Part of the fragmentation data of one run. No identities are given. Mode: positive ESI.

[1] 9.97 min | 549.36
++++ (70-100%) at m/z 323.2327	471.3237	531.3051.
+++ (30-70%) at m/z 221.1885	223.2480	237.2133	263.1763	277.2119	281.2057	457.3168.
++ (10-30%) at m/z 195.0150	207.2019	208.9616	225.1146	235.2421	259.2025	397.2854	489.3510.

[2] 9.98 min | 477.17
++++ (70-100%) at m/z 247.0437.
++ (10-30%) at m/z 233.0110	253.1733	267.1535	419.1996.
+ (0-10%) at m/z 248.0547	251.1156	271.1848	442.0687.

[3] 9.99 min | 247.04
++++ (70-100%) at m/z 98.9894.
+++ (30-70%) at m/z 170.9673	229.0376.
+ (0-10%) at m/z 172.0340	189.0945	230.1298.

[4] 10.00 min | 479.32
++++ (70-100%) at m/z 283.1159.
+++ (30-70%) at m/z 285.1231.
++ (10-30%) at m/z 133.0723	177.0851	329.0692	391.3642	435.3341.
+ (0-10%) at m/z 195.1261	221.0698	239.1972	241.1922	265.0797.

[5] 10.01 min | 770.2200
++++ (70-100%) at m/z 590.4863.
+++ (30-70%) at m/z 495.4572	589.7872	734.4267	751.7258.
++ (10-30%) at m/z 259.1130	313.2233	314.3154	496.4760	517.4843	572.4711	681.5652	709.3819	711.4899	741.3216	752.7400	753.5598	760.4197.

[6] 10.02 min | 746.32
++++ (70-100%) at m/z 311.2451	313.2990	469.2904	567.3656.
+++ (30-70%) at m/z 519.4105	549.4389	566.5412	727.4040.
++ (10-30%) at m/z 312.3321	548.4849	565.5470	579.5411	639.4236	687.1159	710.3407	728.3228	729.4875.
+ (0-10%) at m/z 517.4873.

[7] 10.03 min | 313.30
++++ (70-100%) at m/z 257.3123.
+++ (30-70%) at m/z 95.0152	239.2249.
++ (10-30%) at m/z 97.0585	108.9780	123.1623	137.0641	151.1762.
+ (0-10%) at m/z 103.0405	110.9203	124.1101	124.9063	171.1386	173.0739	194.1653	220.2736	237.2404	285.1351.

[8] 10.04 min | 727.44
++++ (70-100%) at m/z 635.3762.
++ (10-30%) at m/z 547.3464	636.4991	639.4570	709.4597.
+ (0-10%) at m/z 221.0875	529.3336	561.5530	579.3907	621.4260	640.5447	710.5267.

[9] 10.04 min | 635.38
++++ (70-100%) at m/z 547.4274.
++ (10-30%) at m/z 279.2697	301.1608	339.2644	469.4243	487.3033	529.4047.
+ (0-10%) at m/z 221.1494	291.2341	293.0825	307.2523	361.3268	362.2286	427.3408	431.1974	443.3670	617.4022.

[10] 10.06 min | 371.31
++++ (70-100%) at m/z 356.2769.
++ (10-30%) at m/z 198.0977	355.2351	357.2815.

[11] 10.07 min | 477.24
++++ (70-100%) at m/z 247.0677.
+++ (30-70%) at m/z 233.0209.
++ (10-30%) at m/z 248.1367	253.1469	267.1058	419.1964.
+ (0-10%) at m/z 234.0193	251.1708	271.1212	441.9933.

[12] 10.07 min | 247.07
++++ (70-100%) at m/z 98.9974	170.9537.
+++ (30-70%) at m/z 229.0102.
+ (0-10%) at m/z 99.9350	188.9088	230.1392.

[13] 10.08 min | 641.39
++++ (70-100%) at m/z 549.3615.
+++ (30-70%) at m/z 623.3777.
++ (10-30%) at m/z 221.1488	563.3949	624.4614.
+ (0-10%) at m/z 209.1247	323.2984	355.2604	483.4230	545.4841	550.4346	564.4938	581.4052.

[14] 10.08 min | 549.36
++++ (70-100%) at m/z 323.2546	457.3527	531.4327.
+++ (30-70%) at m/z 207.1635	209.0823	221.1541	237.2383	263.2230	281.2477	471.4171	489.4341.
++ (10-30%) at m/z 197.1549	203.1807	223.1772	293.2495	379.4526	397.3792	415.4330.

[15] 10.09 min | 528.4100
++++ (70-100%) at m/z 371.2887	513.3777.
+++ (30-70%) at m/z 472.2658	498.3664	512.5154	514.3803.
++ (10-30%) at m/z 198.1081	331.2737	356.2763	372.3246	473.4138	499.3578.
+ (0-10%) at m/z 315.3264	329.2570	343.2894	355.2816	357.2961.

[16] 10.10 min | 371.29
++++ (70-100%) at m/z 356.2958.
++ (10-30%) at m/z 198.1933	355.3038	357.3573.
+ (0-10%) at m/z 341.2688.

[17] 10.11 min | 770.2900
++++ (70-100%) at m/z 590.4615.
+++ (30-70%) at m/z 313.3004	314.3927	495.3807	517.4318	572.5137	589.4290.
++ (10-30%) at m/z 334.3168	591.5435	651.3093	734.3393	738.3815	751.4724	752.4850	757.7028.
+ (0-10%) at m/z 312.3190	333.0798	753.5085.

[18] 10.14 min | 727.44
++++ (70-100%) at m/z 635.4007.
++ (10-30%) at m/z 639.4250	709.4597.
+ (0-10%) at m/z 221.1098	547.4965	561.4021	579.4473	621.3916	636.4919	640.4262	710.4879.

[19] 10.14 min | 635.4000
++++ (70-100%) at m/z 547.4125.
++ (10-30%) at m/z 279.1445	301.2291	469.4051	487.4292	529.4649.
+ (0-10%) at m/z 207.2130	221.1337	222.9871	323.2785	339.1014	361.2319	362.2633	427.3551	431.3915	451.3727	548.4537	617.3179.

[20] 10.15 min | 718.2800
++++ (70-100%) at m/z 285.2431	311.2430	539.1728.
+++ (30-70%) at m/z 521.4969.
++ (10-30%) at m/z 270.2701	447.2877	464.2823	624.5286	661.5510	699.3232	700.4332	708.5156.
+ (0-10%) at m/z 371.3035	489.3541	544.4858	657.3073	683.5522	702.5945.

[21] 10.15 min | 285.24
++++ (70-100%) at m/z 80.9087	94.9315	123.1224	229.1111.
+++ (30-70%) at m/z 96.9997	109.0279	211.0967.
++ (10-30%) at m/z 111.1307.
+ (0-10%) at m/z 173.2203.

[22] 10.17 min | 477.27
++++ (70-100%) at m/z 247.0618.
+++ (30-70%) at m/z 233.0423.
++ (10-30%) at m/z 253.1711	267.1414	419.2119.
+ (0-10%) at m/z 234.0448	248.1309	251.1403	271.1372.

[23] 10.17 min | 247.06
++++ (70-100%) at m/z 99.0044.
+++ (30-70%) at m/z 170.9336	229.1158.
++ (10-30%) at m/z 230.0245.

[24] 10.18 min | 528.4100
++++ (70-100%) at m/z 371.2747	513.3769.
+++ (30-70%) at m/z 472.3178	498.3366.
++ (10-30%) at m/z 198.0840	331.2906	356.2796	372.2799	473.3969	499.3389	512.3712	514.4494.
+ (0-10%) at m/z 315.3181	329.2412	343.2572	355.2281.

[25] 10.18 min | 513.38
++++ (70-100%) at m/z 498.3763.
+++ (30-70%) at m/z 499.4490.
++ (10-30%) at m/z 329.3092	355.3183	497.2966.
+ (0-10%) at m/z 315.1700	316.3355	343.2921	356.3886	357.3163	456.2116	457.2956.

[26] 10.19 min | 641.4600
++++ (70-100%) at m/z 549.3602.
++ (10-30%) at m/z 563.3740	623.4510.
+ (0-10%) at m/z 221.1854	323.3070	355.2236	483.3836	535.3558	550.5012	564.4845	581.3824	605.3458	624.4215.

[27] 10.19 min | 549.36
++++ (70-100%) at m/z 323.3217	531.4289.
+++ (30-70%) at m/z 221.1362	263.1798	457.3807	471.3414.
++ (10-30%) at m/z 207.0740	223.1589	225.1600	235.2411	237.1461	277.3052	281.2691	291.3100	341.3782	415.1458	433.4102	453.4070.

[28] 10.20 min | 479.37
++++ (70-100%) at m/z 247.0802	283.2166.
+++ (30-70%) at m/z 177.1651	233.0419	234.0781	248.1068	285.0992.
++ (10-30%) at m/z 132.9661	267.1116	268.1474	273.2631	329.1493	391.3434	420.2630	435.3627	442.0022.
+ (0-10%) at m/z 249.1565	253.1018.

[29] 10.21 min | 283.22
++++ (70-100%) at m/z 88.9807	132.9748	177.0596.
++ (10-30%) at m/z 195.1818	239.1572.
+ (0-10%) at m/z 151.0887	221.2473.

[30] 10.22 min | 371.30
++++ (70-100%) at m/z 356.2644.
++ (10-30%) at m/z 198.1071	355.2538	357.2340.

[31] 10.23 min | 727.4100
++++ (70-100%) at m/z 635.3492.
++ (10-30%) at m/z 547.4604	639.4589	709.3854.
+ (0-10%) at m/z 221.1801	561.4023	579.3980	621.4164	636.3889	710.5433.

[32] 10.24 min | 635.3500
++++ (70-100%) at m/z 547.3532.
++ (10-30%) at m/z 279.2122	301.3296	469.4794	487.4131	529.4462.
+ (0-10%) at m/z 209.1031	221.1665	249.1357	277.1305	286.2954	323.2886	339.3152	349.3188	361.2831	395.3787	413.3627	431.3689.

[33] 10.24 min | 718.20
++++ (70-100%) at m/z 285.3306	311.2352	539.1610.
+++ (30-70%) at m/z 521.5328.
++ (10-30%) at m/z 371.2733	464.4340	538.2631	544.4233	657.2380	661.4919	699.3355	700.4676.
+ (0-10%) at m/z 372.3357	385.2834	387.4368	489.3315	509.4385	683.4047.

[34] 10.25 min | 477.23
++++ (70-100%) at m/z 246.9983.
+++ (30-70%) at m/z 233.0266.
++ (10-30%) at m/z 248.1389	253.1276	267.1352	419.1311.
+ (0-10%) at m/z 234.0688	251.0846	271.0174.

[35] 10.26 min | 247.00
++++ (70-100%) at m/z 99.0362	229.0306.
+++ (30-70%) at m/z 171.0098.
++ (10-30%) at m/z 189.0291	230.1305.
+ (0-10%) at m/z 99.9931.

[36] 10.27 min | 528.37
++++ (70-100%) at m/z 371.2766	513.4025.
+++ (30-70%) at m/z 472.2688	498.3653	514.3791.
++ (10-30%) at m/z 198.1736	331.2462	356.3013	372.3403	473.3871	499.4437	512.4821.
+ (0-10%) at m/z 315.2250	329.2479	355.2651	357.3827.

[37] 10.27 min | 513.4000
++++ (70-100%) at m/z 498.3736.
+++ (30-70%) at m/z 499.4560.
++ (10-30%) at m/z 329.2192	355.2003	497.4069.
+ (0-10%) at m/z 198.1699	315.3402	316.2758	343.3476	456.1984	457.4471	496.2936.

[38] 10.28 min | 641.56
++++ (70-100%) at m/z 549.3743.
++ (10-30%) at m/z 550.4219	563.4670	623.4128	624.3783.
+ (0-10%) at m/z 221.1852	323.2560	377.3419	483.3928	535.5179	545.4538	564.4899	581.4092	582.4714	622.6019.

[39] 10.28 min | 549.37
++++ (70-100%) at m/z 323.2288	531.4508.
+++ (30-70%) at m/z 221.1430	263.2396	325.2173	471.4531	489.3694.
++ (10-30%) at m/z 207.1805	223.1539	237.2810	251.2647	259.2380	281.3046	341.4219	397.2332	415.3453	453.4078	457.2595.

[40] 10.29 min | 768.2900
++++ (70-100%) at m/z 588.4645.
+++ (30-70%) at m/z 679.3935	749.5676.
++ (10-30%) at m/z 311.2566	544.4229	570.4497	587.4001	631.3662	680.5342	707.4885	711.4730	750.5235	755.8252.
+ (0-10%) at m/z 589.5367	653.3996	735.1503	740.6847	756.7881.

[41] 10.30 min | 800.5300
++++ (70-100%) at m/z 643.3105.
+++ (30-70%) at m/z 503.2653	783.3410.
++ (10-30%) at m/z 265.1700	273.2007	309.2250	353.1004	371.2908	459.3480	517.3356	519.4637	521.3613	523.4413	599.3353	765.4103	781.3597	782.6029.
+ (0-10%) at m/z 520.3041.

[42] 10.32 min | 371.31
++++ (70-100%) at m/z 356.2471.
++ (10-30%) at m/z 198.0711	355.2274	357.2277.

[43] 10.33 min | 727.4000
++++ (70-100%) at m/z 635.4028.
++ (10-30%) at m/z 547.4367	621.4266	639.3868	709.5125.
+ (0-10%) at m/z 221.2077	561.5404	579.4338	636.5246	640.5040	710.5253.

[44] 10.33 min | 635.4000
++++ (70-100%) at m/z 547.3814.
++ (10-30%) at m/z 301.1901	339.2720	487.4250	529.3099.
+ (0-10%) at m/z 221.1257	251.2731	279.2189	289.2388	307.3605	313.2991	323.2928	361.2552	395.3054	413.3221	451.3784	469.3452	617.1824.

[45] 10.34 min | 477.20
++++ (70-100%) at m/z 247.0300.
+++ (30-70%) at m/z 232.9982.
++ (10-30%) at m/z 248.0227	253.1278	267.1692	419.1388.
+ (0-10%) at m/z 233.9723	251.1453	271.2521.

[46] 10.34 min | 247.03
++++ (70-100%) at m/z 98.9700.
+++ (30-70%) at m/z 170.9681	229.0848.
+ (0-10%) at m/z 188.9627	230.1383.

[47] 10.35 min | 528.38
++++ (70-100%) at m/z 371.2813	513.4128.
+++ (30-70%) at m/z 472.3163	498.3893	514.3683.
++ (10-30%) at m/z 198.1783	331.2787	356.2985	372.2768	499.4035	512.4521.
+ (0-10%) at m/z 315.2104	329.1924	355.3152	473.3974.

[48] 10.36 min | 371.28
++++ (70-100%) at m/z 356.2948.
++ (10-30%) at m/z 198.1632	341.2863	355.3890	357.3545.

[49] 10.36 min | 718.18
++++ (70-100%) at m/z 285.2290	539.1075.
+++ (30-70%) at m/z 311.2928	521.4810.
++ (10-30%) at m/z 700.3218.
+ (0-10%) at m/z 371.3101	372.4013	387.2048	544.4678	683.5139	699.1983	701.4162.

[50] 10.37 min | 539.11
++++ (70-100%) at m/z 311.2927	521.6023.
+++ (30-70%) at m/z 229.2704	285.2993.
++ (10-30%) at m/z 211.2110.
+ (0-10%) at m/z 219.2795	237.1382.

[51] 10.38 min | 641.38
++++ (70-100%) at m/z 549.3470.
+++ (30-70%) at m/z 623.4219.
++ (10-30%) at m/z 563.4476.
+ (0-10%) at m/z 221.1900	323.2913	364.3392	483.3627	581.4827	624.5008.

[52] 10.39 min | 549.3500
++++ (70-100%) at m/z 323.2800	531.3192.
+++ (30-70%) at m/z 221.2553	263.2142	457.2711	471.4058	489.2341.
++ (10-30%) at m/z 207.1305	209.1845	223.2478	237.2181	265.2076	277.2203	281.2007	293.3004	349.4246	397.2457	415.3137.

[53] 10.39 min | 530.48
++++ (70-100%) at m/z 372.2876	514.3660.
+++ (30-70%) at m/z 371.3514	473.3493	499.2646.
++ (10-30%) at m/z 373.2827	513.5143	515.3868.
+ (0-10%) at m/z 198.1147	199.1762	331.2720	332.2143	356.2347	357.3614	474.3870	500.3485.

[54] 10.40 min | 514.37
++++ (70-100%) at m/z 499.3980.
++ (10-30%) at m/z 498.4160	500.3820.
+ (0-10%) at m/z 316.2838	329.1970	330.3021	343.2489	344.2883	356.3147	457.3526	458.3525.

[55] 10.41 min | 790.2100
++++ (70-100%) at m/z 517.3142.
+++ (30-70%) at m/z 461.5158	561.3104	581.4132	610.4632	611.4948	771.3608	780.8691.
++ (10-30%) at m/z 515.3575	591.4161	592.4011	631.5233	729.7492	731.4747	753.3156	757.5447	773.2221	779.9609.

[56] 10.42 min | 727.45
++++ (70-100%) at m/z 635.3992.
++ (10-30%) at m/z 547.4402	639.5297	709.3823.
+ (0-10%) at m/z 221.2063	561.4871	579.3926	621.4619	636.4496	710.4311.

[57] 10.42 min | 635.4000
++++ (70-100%) at m/z 547.3731.
++ (10-30%) at m/z 279.1607	301.2802	361.2410	469.3557	487.3544	529.4465.
+ (0-10%) at m/z 194.9496	221.1847	251.2574	277.1432	307.2486	323.1402	339.2379	377.2886	427.2051	617.4413.

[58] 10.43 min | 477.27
++++ (70-100%) at m/z 247.0346.
+++ (30-70%) at m/z 233.0204.
++ (10-30%) at m/z 248.0607	253.1772	267.1280	419.1547.
+ (0-10%) at m/z 234.0424	251.1230	271.0917	420.1486.

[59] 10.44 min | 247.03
++++ (70-100%) at m/z 98.9819	229.0127.
+++ (30-70%) at m/z 170.9552.
++ (10-30%) at m/z 189.0368.
+ (0-10%) at m/z 171.9385	187.9831.

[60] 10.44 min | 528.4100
++++ (70-100%) at m/z 371.2678	513.4040.
+++ (30-70%) at m/z 472.2584	498.3623	514.4774.
++ (10-30%) at m/z 198.1188	331.2640	356.2701	372.3682	473.3759	499.4680	512.3901	528.4022.
+ (0-10%) at m/z 315.2295	329.2072	343.3484	355.2853	357.3495.

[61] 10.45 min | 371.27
++++ (70-100%) at m/z 356.2586.
++ (10-30%) at m/z 198.1095	355.2329	357.2780.
+ (0-10%) at m/z 341.3984.

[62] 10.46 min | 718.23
++++ (70-100%) at m/z 285.2485	311.3427	539.1168.
+++ (30-70%) at m/z 521.4855.
++ (10-30%) at m/z 371.2911	538.2775	624.5375	700.5785.
+ (0-10%) at m/z 387.3951	464.3998	544.5010	657.1750	659.0630	683.1564	685.2845	699.1014	699.8203	702.4191.

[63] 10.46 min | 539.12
++++ (70-100%) at m/z 311.3378.
+++ (30-70%) at m/z 285.2040	521.4832.
++ (10-30%) at m/z 237.1812	255.1690.
+ (0-10%) at m/z 211.1550.

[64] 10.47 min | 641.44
++++ (70-100%) at m/z 549.3863.
+++ (30-70%) at m/z 623.4427.
++ (10-30%) at m/z 221.1056	563.3356.
+ (0-10%) at m/z 355.3510	377.2604	483.3192	581.4207	605.2734	624.4296.

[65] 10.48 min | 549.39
++++ (70-100%) at m/z 323.3255	531.4254.
+++ (30-70%) at m/z 207.1513	221.1376	223.2704	237.1755	263.2701	457.3750	471.3560	489.3696.
++ (10-30%) at m/z 179.0211	251.2191	277.2673	281.2046	315.2297	351.1685	352.1287	397.3926.

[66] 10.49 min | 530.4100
++++ (70-100%) at m/z 372.2927	514.4104.
+++ (30-70%) at m/z 371.3503	473.3360	499.3652.
++ (10-30%) at m/z 332.3341	373.2742	513.3541	515.3508.
+ (0-10%) at m/z 198.1418	199.1753	316.1906	331.2588	356.2680	357.2805	472.3183	474.4058	500.3781.

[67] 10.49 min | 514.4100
++++ (70-100%) at m/z 499.3732.
+++ (30-70%) at m/z 498.4715.
++ (10-30%) at m/z 500.2800.
+ (0-10%) at m/z 316.3631	330.3069	343.2390	344.3000	355.2402	356.2691	483.3221	497.2010.

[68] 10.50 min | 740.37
++++ (70-100%) at m/z 561.4288.
+++ (30-70%) at m/z 285.2709.
++ (10-30%) at m/z 333.2723	543.5285	705.3383.
+ (0-10%) at m/z 259.2488	467.2730	481.2555	487.2363	509.2701	529.2505	533.2781	681.3915	723.3403.

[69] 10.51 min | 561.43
++++ (70-100%) at m/z 259.2426	285.2731	543.5228.
+++ (30-70%) at m/z 241.2147	333.3121.
++ (10-30%) at m/z 315.3182.
+ (0-10%) at m/z 161.1050	175.2018	231.2583.

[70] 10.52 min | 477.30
++++ (70-100%) at m/z 247.0257.
+++ (30-70%) at m/z 233.0722.
++ (10-30%) at m/z 248.0564	253.1330	267.1750	419.1411.
+ (0-10%) at m/z 234.0515	251.1291.

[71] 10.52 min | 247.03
++++ (70-100%) at m/z 99.0246	228.9711.
+++ (30-70%) at m/z 170.9751	189.0489.
+ (0-10%) at m/z 230.0650.

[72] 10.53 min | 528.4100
++++ (70-100%) at m/z 371.2802	513.3867.
+++ (30-70%) at m/z 472.2642	498.3417	514.4513.
++ (10-30%) at m/z 198.1816	331.2698	356.3178	372.3319	473.3388	499.3565	512.3561.
+ (0-10%) at m/z 315.2610	329.2239	341.3831	355.2744	357.2672.

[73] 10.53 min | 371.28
++++ (70-100%) at m/z 356.3146.
++ (10-30%) at m/z 198.1158	355.4206	357.2281.
+ (0-10%) at m/z 341.2691.

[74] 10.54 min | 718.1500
++++ (70-100%) at m/z 285.2552	311.3361	539.2422.
+++ (30-70%) at m/z 521.4412.
++ (10-30%) at m/z 371.3342	372.3390	386.4626	538.3225	544.5298	545.3679	559.2154	657.2630	685.4493	698.9182	699.6155	700.5480	701.4338.
+ (0-10%) at m/z 387.4594.

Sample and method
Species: Pelagomonas sp.
Mass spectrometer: LTQ XL
Preparation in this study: Total lipid extracts of phytoplankton cultures analysed by LC-MS on an LTQ XL in positive ion mode.
Method: LTQ XL, positive mode
Extract: total lipid extract
Medium: iron-free medium
Strain: CCMP1756
Project: Eukaryotic marine phytoplankton cultures total lipid extracts positive mode
Accession: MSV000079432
